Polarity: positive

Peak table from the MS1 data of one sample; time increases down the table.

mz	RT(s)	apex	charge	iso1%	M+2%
716.689	1068	8.4e1	-	-	-
101.072	1068	8.3e1	-	-	-
670.624	1068	8.2e1	-	-	-
242.892	1069	8.5e1	-	-	-
265.877	1069	6.4e1	-	-	-
309.901	1070	4.2e1	-	-	-
369.795	1070	3.1e1	-	-	-
304.889	1070	1.0e2	-	-	-
259.885	1070	8.3e1	-	-	-
114.973	1070	5.7e1	-	-	-
169.982	1071	1.0e2	-	-	-
108.962	1071	2.0e1	-	-	-
109.016	1071	2.2e1	-	-	-
102.028	1072	3.1e1	-	-	-
148.472	1072	1.7e1	-	-	-
112.962	1072	5.8e1	-	-	-
138.996	1073	5.2e1	-	-	-
201.007	1073	3.3e1	-	-	-
294.867	1074	1.0e2	-	-	-
171.995	1074	6.8e1	-	-	-
255.846	1074	2.4e1	-	-	-
296.871	1074	5.3e1	-	-	-
173.966	1074	3.0e1	-	-	-
156.000	1074	2.0e1	-	-	-
276.897	1075	4.2e1	-	-	-
398.767	1075	4.2e1	-	-	-
156.975	1075	6.2e1	-	-	-
112.958	1075	5.9e1	-	-	-
144.992	1075	4.0e1	-	-	-
435.730	1075	1.3e1	-	-	-
163.995	1076	4.6e1	-	-	-
122.960	1076	1.4e1	-	-	-
121.964	1076	1.4e1	-	-	-
147.971	1076	8.4e1	-	-	-
114.969	1076	8.2e1	-	-	-
109.022	1076	3.2e1	-	-	-
153.003	1076	2.2e1	-	-	-
148.468	1076	1.4e1	-	-	-
510.709	1076	1.0e1	-	-	-
408.791	1077	1.1e2	-	-	-
363.790	1077	9.1e1	-	-	-
276.901	1077	3.8e1	-	-	-
142.966	1077	1.0e2	-	-	-
406.783	1077	3.1e1	-	-	-
218.868	1077	1.2e1	-	-	-
455.763	1078	3.7e1	-	-	-
310.854	1079	5.0e1	-	-	-
184.978	1079	4.5e1	-	-	-
187.963	1079	1.6e1	-	-	-
563.671	1079	1.6e1	-	-	-
414.745	1079	6.7e1	-	-	-
416.760	1079	2.2e1	-	-	-
185.917	1079	2.2e1	-	-	-
726.560	1079	1.3e1	-	-	-
140.963	1080	2.6e1	-	-	-
165.451	1080	5.1e1	-	-	-
134.478	1080	2.5e1	-	-	-
125.474	1080	2.5e1	-	-	-
174.452	1080	1.4e1	-	-	-
443.770	1080	1.4e1	-	-	-
235.964	1080	1.2e1	-	-	-
303.883	1081	4.7e1	-	-	-
562.663	1081	2.2e1	-	-	-
109.018	1081	2.0e1	-	-	-
139.972	1081	9.5e1	-	-	-
131.976	1081	2.6e1	-	-	-
134.473	1082	2.4e1	-	-	-
140.997	1082	2.1e1	-	-	-
193.929	1082	1.0e2	-	-	-
111.019	1082	8.9e1	-	-	-
146.980	1082	2.6e1	-	-	-
117.934	1082	2.3e1	-	-	-
457.762	1082	1.8e1	-	-	-
153.006	1082	1.8e1	-	-	-
340.851	1082	1.8e1	-	-	-
142.970	1083	1.0e2	-	-	-
159.971	1083	9.6e1	-	-	-
223.911	1083	3.0e1	-	-	-
576.643	1083	1.6e1	-	-	-
285.870	1083	9.0e0	-	-	-
503.760	1083	3.1e1	-	-	-
310.855	1084	5.2e1	-	-	-
285.902	1084	1.8e1	-	-	-
500.746	1084	1.2e1	-	-	-
293.850	1084	7.9e1	-	-	-
140.957	1084	3.3e1	-	-	-
180.986	1084	1.6e1	-	-	-
173.955	1084	1.1e1	-	-	-
498.758	1085	1.3e1	-	-	-
145.932	1085	2.9e1	-	-	-
147.967	1086	3.4e1	-	-	-
299.886	1086	2.4e1	-	-	-
100.512	1086	2.3e1	-	-	-
139.970	1086	7.7e1	-	-	-
134.479	1086	1.9e1	-	-	-
117.950	1086	1.7e1	-	-	-
301.883	1086	1.6e1	-	-	-
338.845	1087	5.1e1	-	-	-
157.988	1087	9.7e0	-	-	-
136.465	1087	9.1e0	-	-	-
